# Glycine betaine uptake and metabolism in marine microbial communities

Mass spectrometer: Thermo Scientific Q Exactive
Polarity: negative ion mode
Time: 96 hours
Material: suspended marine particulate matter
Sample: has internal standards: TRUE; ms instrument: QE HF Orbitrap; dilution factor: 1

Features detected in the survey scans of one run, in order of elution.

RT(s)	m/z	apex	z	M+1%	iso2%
11	183.067	4.2e5	-	-	-
11	134.071	4.2e5	-	-	-
11	162.078	3.9e5	-	-	-
11	165.077	3.3e5	-	-	-
11	230.105	2.8e5	-	-	-
11	239.105	2.3e5	-	-	-
12	210.059	4.9e5	-	-	-
12	214.081	2.9e5	-	-	-
12	88.003	2.3e5	-	-	-
12	60.974	1.8e5	-	-	-
12	227.201	1.5e5	-	-	-
12	154.086	1.4e5	-	-	-
13	112.998	3.2e5	-	-	-
13	336.327	1.4e5	-	-	-
14	215.074	2.5e5	-	-	-
14	129.055	1.3e5	-	-	-
14	102.055	1.2e5	-	-	-
16	115.075	6.2e5	-	-	-
18	72.008	3.6e5	-	-	-
18	61.027	3.5e5	-	-	-
19	73.028	6.6e5	-	-	-
19	87.044	6.4e5	-	-	-
19	194.905	3.9e5	-	-	-
19	228.056	2.6e5	-	-	-
19	100.003	1.9e5	-	-	-
19	87.019	1.5e5	-	-	-
20	138.066	3.9e5	-	-	-
20	65.997	3.4e5	-	-	-
20	61.004	2.7e5	-	-	-
20	128.034	1.6e5	-	-	-
21	91.021	7.3e5	-	-	-
21	114.019	3.2e5	-	-	-
22	61.002	7.8e5	-	-	-
22	113.034	1.1e5	-	-	-
23	122.966	1.5e5	-	-	-
24	76.987	3.2e5	-	-	-
27	100.039	2.8e5	-	-	-
27	80.916	1.4e5	-	-	-
28	214.080	2.1e5	-	-	-
30	147.067	4.7e5	-	-	-
30	61.027	3.0e5	-	-	-
30	190.073	2.0e5	-	-	-
30	95.979	1.1e5	-	-	-
32	228.046	2.1e5	-	-	-
33	90.009	6.4e5	-	-	-
33	172.062	3.8e5	-	-	-
33	116.024	2.6e5	-	-	-
33	214.080	1.8e5	-	-	-
34	157.011	1.3e5	-	-	-
35	213.073	1.9e5	-	-	-
36	121.040	1.7e5	-	-	-
36	239.140	1.4e5	-	-	-
37	101.034	1.1e5	-	-	-
38	61.017	5.4e5	-	-	-
38	61.036	3.3e5	-	-	-
40	228.042	2.2e5	-	-	-
40	96.969	1.6e5	-	-	-
41	61.004	2.5e5	-	-	-
41	60.978	2.5e5	-	-	-
41	102.055	1.3e5	-	-	-
42	90.970	1.4e5	-	-	-
43	60.983	8.3e5	-	-	-
43	65.013	7.9e5	-	-	-
43	82.029	5.6e5	-	-	-
43	61.027	3.2e5	-	-	-
43	66.009	3.1e5	-	-	-
43	76.987	2.4e5	-	-	-
43	97.040	2.3e5	-	-	-
43	108.019	2.0e5	-	-	-
43	336.328	1.0e5	-	-	-
44	92.024	8.0e5	-	-	-
44	68.013	6.0e5	-	-	-
44	148.051	4.9e5	-	-	-
44	110.035	3.6e5	-	-	-
44	124.051	3.5e5	-	-	-
44	138.066	3.3e5	-	-	-
44	99.019	3.3e5	-	-	-
44	122.035	3.2e5	-	-	-
44	108.056	2.3e5	-	-	-
44	61.010	2.0e5	-	-	-
48	227.201	1.6e5	-	-	-
49	157.011	1.1e5	-	-	-
50	130.040	8.0e5	-	-	-
50	105.045	8.0e5	-	-	-
50	120.056	7.9e5	-	-	-
50	121.051	6.9e5	-	-	-
50	131.035	6.2e5	-	-	-
50	118.040	6.0e5	-	-	-
50	133.051	5.2e5	-	-	-
50	159.067	3.7e5	-	-	-
51	61.003	3.6e5	-	-	-
51	92.049	1.7e5	-	-	-
52	60.957	3.3e5	-	-	-
52	60.979	2.9e5	-	-	-
53	60.870	6.1e5	-	-	-
55	60.974	2.2e5	-	-	-
55	228.030	2.0e5	-	-	-
55	281.249	9.9e4	-	-	-
56	61.009	1.7e5	-	-	-
56	61.037	1.3e5	-	-	-
58	61.114	8.0e5	-	-	-
58	60.870	7.7e5	-	-	-
58	72.992	1.5e5	-	-	-
59	188.939	2.0e5	-	-	-
60	256.236	3.3e5	-	-	-
63	61.005	5.9e5	-	-	-
63	61.036	3.3e5	-	-	-
63	228.025	2.1e5	-	-	-
63	90.970	1.1e5	-	-	-
64	115.075	5.1e5	-	-	-
64	61.998	2.2e5	-	-	-
65	61.027	3.6e5	-	-	-
66	336.328	1.3e5	-	-	-
67	325.184	1.8e5	-	-	-
67	88.003	9.7e4	-	-	-
70	163.062	6.7e5	-	-	-
70	171.067	6.4e5	-	-	-
70	147.067	5.7e5	-	-	-
70	144.056	2.7e5	-	-	-
70	146.071	2.5e5	-	-	-
70	198.078	1.9e5	-	-	-
70	108.056	1.5e5	-	-	-
70	141.000	1.0e5	-	-	-
70	281.249	1.0e5	-	-	-
73	146.965	1.8e5	-	-	-
74	114.935	8.2e5	-	-	-
74	228.021	2.4e5	-	-	-
74	61.009	1.5e5	-	-	-
75	311.169	1.5e5	-	-	-
75	74.993	1.3e5	-	-	-
77	92.024	8.5e5	-	-	-
77	82.029	6.1e5	-	-	-
77	136.051	6.1e5	-	-	-
77	110.035	4.3e5	-	-	-
77	99.019	4.2e5	-	-	-
77	138.066	3.5e5	-	-	-
77	95.024	3.5e5	-	-	-
77	122.035	3.4e5	-	-	-
77	175.062	3.2e5	-	-	-
77	65.997	3.0e5	-	-	-
77	74.023	1.7e5	-	-	-
77	146.035	1.2e5	-	-	-
77	180.957	9.6e4	-	-	-
78	130.040	7.6e5	-	-	-
78	120.056	7.6e5	-	-	-
78	121.051	6.6e5	-	-	-
78	163.062	6.5e5	-	-	-
78	157.051	5.7e5	-	-	-
78	133.051	5.7e5	-	-	-
78	171.067	5.4e5	-	-	-
78	118.040	5.3e5	-	-	-
78	105.045	5.1e5	-	-	-
78	148.051	5.1e5	-	-	-
78	131.035	4.9e5	-	-	-
78	186.078	4.5e5	-	-	-
78	159.067	4.3e5	-	-	-
78	124.051	3.7e5	-	-	-
78	60.957	3.2e5	-	-	-
78	162.066	3.2e5	-	-	-
78	190.073	2.4e5	-	-	-
78	162.078	2.2e5	-	-	-
78	61.010	2.1e5	-	-	-
78	164.034	2.0e5	-	-	-
78	213.073	1.6e5	-	-	-
78	294.904	9.8e4	-	-	-
78	173.046	9.4e4	-	-	-
80	60.979	2.7e5	-	-	-
80	228.018	2.2e5	-	-	-
81	74.993	1.2e5	-	-	-
82	88.003	1.4e5	-	-	-
82	194.905	1.4e5	-	-	-
86	61.027	4.0e5	-	-	-
86	115.039	1.2e5	-	-	-
86	336.328	1.1e5	-	-	-
88	171.067	8.4e5	-	-	-
88	133.051	8.2e5	-	-	-
88	131.035	7.9e5	-	-	-
88	130.040	7.5e5	-	-	-
88	118.040	7.1e5	-	-	-
88	311.169	1.5e5	-	-	-
90	61.017	7.2e5	-	-	-
90	60.967	6.7e5	-	-	-
90	102.055	1.6e5	-	-	-
90	146.965	1.4e5	-	-	-
92	166.957	1.2e5	-	-	-
92	128.034	9.8e4	-	-	-
93	148.051	9.0e5	-	-	-
93	147.067	8.8e5	-	-	-
93	159.067	8.6e5	-	-	-
93	123.055	8.5e5	-	-	-
93	136.051	8.3e5	-	-	-
93	134.035	8.3e5	-	-	-
93	150.066	7.9e5	-	-	-
93	61.002	7.0e5	-	-	-
93	163.062	6.9e5	-	-	-
93	198.078	6.9e5	-	-	-
93	82.029	6.8e5	-	-	-
93	175.062	6.8e5	-	-	-
93	144.056	6.6e5	-	-	-
93	162.066	6.0e5	-	-	-
